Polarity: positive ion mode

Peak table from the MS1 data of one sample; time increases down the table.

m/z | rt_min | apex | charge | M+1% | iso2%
770.694 | 16.35 | 1.6e1 | - | - | -
666.662 | 16.36 | 5.1e1 | - | - | -
182.196 | 16.36 | 4.5e1 | - | - | -
647.622 | 16.36 | 4.3e1 | - | - | -
602.562 | 16.36 | 4.0e1 | - | - | -
609.618 | 16.36 | 3.8e1 | - | - | -
619.596 | 16.36 | 3.6e1 | - | - | -
496.482 | 16.36 | 3.3e1 | - | - | -
184.992 | 16.36 | 3.2e1 | - | - | -
217.107 | 16.36 | 2.1e1 | - | - | -
762.675 | 16.36 | 9.8e0 | - | - | -
147.940 | 16.36 | 9.1e0 | - | - | -
614.564 | 16.37 | 4.7e1 | - | - | -
672.646 | 16.37 | 4.4e1 | - | - | -
510.500 | 16.37 | 3.6e1 | - | - | -
508.481 | 16.37 | 2.8e1 | - | - | -
556.582 | 16.37 | 2.2e1 | - | - | -
415.309 | 16.37 | 2.0e1 | - | - | -
497.495 | 16.37 | 1.7e1 | - | - | -
690.482 | 16.37 | 1.2e1 | - | - | -
661.626 | 16.38 | 3.3e1 | - | - | -
666.680 | 16.38 | 3.0e1 | - | - | -
589.546 | 16.38 | 2.9e1 | - | - | -
669.621 | 16.38 | 2.1e1 | - | - | -
542.563 | 16.38 | 2.1e1 | - | - | -
141.002 | 16.38 | 1.9e1 | - | - | -
630.596 | 16.39 | 4.2e1 | - | - | -
690.693 | 16.39 | 3.6e1 | - | - | -
587.523 | 16.39 | 3.1e1 | - | - | -
413.274 | 16.39 | 2.5e1 | - | - | -
684.645 | 16.39 | 2.4e1 | - | - | -
547.499 | 16.39 | 2.2e1 | - | - | -
586.540 | 16.39 | 2.2e1 | - | - | -
518.473 | 16.39 | 1.8e1 | - | - | -
424.366 | 16.39 | 1.8e1 | - | - | -
649.643 | 16.40 | 3.7e1 | - | - | -
565.546 | 16.40 | 3.3e1 | - | - | -
143.962 | 16.40 | 2.6e1 | - | - | -
145.960 | 16.40 | 1.7e1 | - | - | -
470.469 | 16.40 | 1.5e1 | - | - | -
463.410 | 16.40 | 1.2e1 | - | - | -
607.600 | 16.41 | 4.3e1 | - | - | -
603.563 | 16.41 | 3.3e1 | - | - | -
517.421 | 16.41 | 2.3e1 | - | - | -
832.620 | 16.41 | 1.9e1 | - | - | -
483.457 | 16.41 | 1.5e1 | - | - | -
648.630 | 16.41 | 5.2e1 | - | - | -
662.662 | 16.41 | 4.5e1 | - | - | -
635.622 | 16.41 | 4.2e1 | - | - | -
631.596 | 16.41 | 3.7e1 | - | - | -
663.654 | 16.41 | 3.3e1 | - | - | -
103.960 | 16.41 | 3.0e1 | - | - | -
537.516 | 16.41 | 2.9e1 | - | - | -
714.674 | 16.41 | 2.2e1 | - | - | -
710.667 | 16.41 | 2.1e1 | - | - | -
407.334 | 16.41 | 1.6e1 | - | - | -
355.279 | 16.41 | 1.3e1 | - | - | -
715.203 | 16.41 | 1.2e1 | - | - | -
764.741 | 16.41 | 1.0e1 | - | - | -
124.091 | 16.41 | 9.1e0 | - | - | -
609.615 | 16.42 | 4.5e1 | - | - | -
498.503 | 16.42 | 2.4e1 | - | - | -
668.612 | 16.42 | 2.4e1 | - | - | -
599.539 | 16.42 | 2.4e1 | - | - | -
619.444 | 16.42 | 1.8e1 | - | - | -
728.700 | 16.42 | 1.7e1 | - | - | -
719.673 | 16.42 | 1.6e1 | - | - | -
579.572 | 16.43 | 3.6e1 | - | - | -
553.556 | 16.43 | 3.4e1 | - | - | -
690.682 | 16.43 | 3.3e1 | - | - | -
793.577 | 16.43 | 2.9e1 | - | - | -
443.328 | 16.43 | 2.6e1 | - | - | -
584.614 | 16.43 | 2.5e1 | - | - | -
511.494 | 16.43 | 2.3e1 | - | - | -
339.349 | 16.43 | 1.9e1 | - | - | -
102.094 | 16.43 | 1.8e1 | - | - | -
544.490 | 16.43 | 1.7e1 | - | - | -
715.689 | 16.43 | 1.6e1 | - | - | -
1199.765 | 16.43 | 1.1e1 | - | - | -
284.914 | 16.43 | 1.0e1 | - | - | -
633.609 | 16.44 | 4.8e1 | - | - | -
646.631 | 16.44 | 4.1e1 | - | - | -
522.504 | 16.44 | 3.2e1 | - | - | -
673.632 | 16.44 | 2.7e1 | - | - | -
702.684 | 16.44 | 2.6e1 | - | - | -
546.507 | 16.44 | 2.5e1 | - | - | -
589.535 | 16.45 | 3.8e1 | - | - | -
603.570 | 16.45 | 3.2e1 | - | - | -
611.638 | 16.45 | 2.4e1 | - | - | -
735.429 | 16.45 | 1.9e1 | - | - | -
927.258 | 16.45 | 1.2e1 | - | - | -
648.645 | 16.46 | 4.9e1 | - | - | -
642.595 | 16.46 | 3.8e1 | - | - | -
656.597 | 16.46 | 3.3e1 | - | - | -
661.644 | 16.46 | 3.1e1 | - | - | -
551.532 | 16.46 | 2.8e1 | - | - | -
508.492 | 16.46 | 2.4e1 | - | - | -
506.470 | 16.46 | 2.2e1 | - | - | -
489.337 | 16.46 | 1.8e1 | - | - | -
756.750 | 16.46 | 1.5e1 | - | - | -
